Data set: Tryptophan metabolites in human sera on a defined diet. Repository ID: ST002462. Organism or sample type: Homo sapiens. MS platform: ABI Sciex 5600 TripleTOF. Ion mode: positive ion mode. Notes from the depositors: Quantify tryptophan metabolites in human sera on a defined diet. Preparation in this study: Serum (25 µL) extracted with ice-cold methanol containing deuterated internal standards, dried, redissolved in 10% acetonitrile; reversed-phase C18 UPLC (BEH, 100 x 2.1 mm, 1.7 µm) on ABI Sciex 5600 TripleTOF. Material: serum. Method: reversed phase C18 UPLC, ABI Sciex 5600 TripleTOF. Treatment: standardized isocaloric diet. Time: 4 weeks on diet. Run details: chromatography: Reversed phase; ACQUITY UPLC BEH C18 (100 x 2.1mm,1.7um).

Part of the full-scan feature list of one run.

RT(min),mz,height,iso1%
7.40,157.138,1.7e2,-
7.40,135.959,1.6e2,-
7.40,209.104,1.3e2,-
7.40,177.074,9.5e1,-
7.40,207.158,5.2e1,-
7.44,153.105,7.4e2,-
7.44,107.094,7.4e2,-
7.44,135.093,6.9e2,-
7.44,151.090,6.5e2,-
7.44,143.119,6.5e2,-
7.44,83.091,6.3e2,-
7.44,123.091,6.0e2,-
7.44,111.090,5.5e2,-
7.44,155.121,5.1e2,-
7.44,230.127,2.5e2,-
7.44,139.089,2.4e2,-
7.44,239.154,2.2e2,-
7.44,405.263,2.1e2,-
7.48,251.154,9.2e1,-
7.51,277.135,8.8e2,-
7.51,289.092,8.3e2,-
7.51,435.312,7.9e2,19
7.51,196.154,7.1e2,-
7.51,413.325,3.5e2,-
7.51,254.348,3.5e2,-
7.51,179.125,3.1e2,-
7.51,336.171,1.4e2,-
7.55,197.103,3.2e2,-
7.59,208.154,5.4e2,-
7.59,430.353,2.7e2,-
7.59,281.175,1.1e2,-
7.63,319.168,7.3e2,-
7.63,265.136,3.3e2,-
7.63,169.139,2.6e2,-
7.63,381.326,8.6e1,-
7.63,370.400,7.3e1,-
7.67,151.090,7.2e2,-
7.67,211.156,7.1e2,-
7.67,342.137,7.0e2,-
7.67,141.104,6.0e2,-
7.67,95.093,5.4e2,-
7.67,301.184,3.1e2,-
7.67,81.076,2.1e2,-
7.67,223.158,1.9e2,-
7.67,293.170,1.3e2,-
7.67,274.124,6.2e1,-
7.71,155.122,7.6e2,-
7.71,257.164,5.7e2,-
7.71,339.281,4.7e2,-
7.71,100.965,4.6e2,-
7.71,341.136,3.4e2,-
7.71,157.982,3.0e2,-
7.71,137.110,2.8e2,-
7.71,123.067,2.8e2,-
7.71,359.250,2.8e2,-
7.71,279.126,2.5e2,-
7.71,151.127,2.1e2,-
7.71,193.105,2.0e2,-
7.71,171.014,1.9e2,-
7.71,150.143,1.8e2,-
7.71,302.178,1.8e2,-
7.71,155.097,1.6e2,-
7.71,170.112,1.5e2,-
7.71,331.213,1.4e2,-
7.71,243.912,1.3e2,-
7.71,116.983,1.3e2,-
7.71,133.113,1.2e2,-
7.71,221.179,1.2e2,-
7.71,239.263,1.1e2,-
7.71,123.128,1.0e2,-
7.71,186.006,9.5e1,-
7.71,262.886,9.3e1,-
7.71,102.964,9.0e1,-
7.71,116.081,8.9e1,-
7.71,133.942,8.8e1,-
7.71,258.125,7.1e1,-
7.71,218.951,7.0e1,-
7.74,145.944,7.3e2,-
7.74,195.933,5.3e2,-
7.74,205.081,2.1e2,-
7.74,94.973,2.1e2,-
7.74,449.290,1.2e2,-
7.74,225.983,9.1e1,-
7.74,103.965,8.7e1,-
7.74,86.103,6.8e1,-
7.78,143.972,3.9e2,-
7.78,183.097,3.2e2,-
7.78,110.970,2.2e2,-
7.78,199.118,2.2e2,-
7.78,263.157,2.1e2,-
7.78,175.996,1.9e2,-
7.78,122.975,1.9e2,-
7.78,225.138,1.8e2,-
7.78,155.062,1.7e2,-
7.78,98.992,1.6e2,-
7.78,186.134,1.5e2,-
7.78,100.084,1.3e2,-
7.78,147.127,1.1e2,-
7.78,132.115,8.3e1,-
7.82,111.973,6.5e1,-
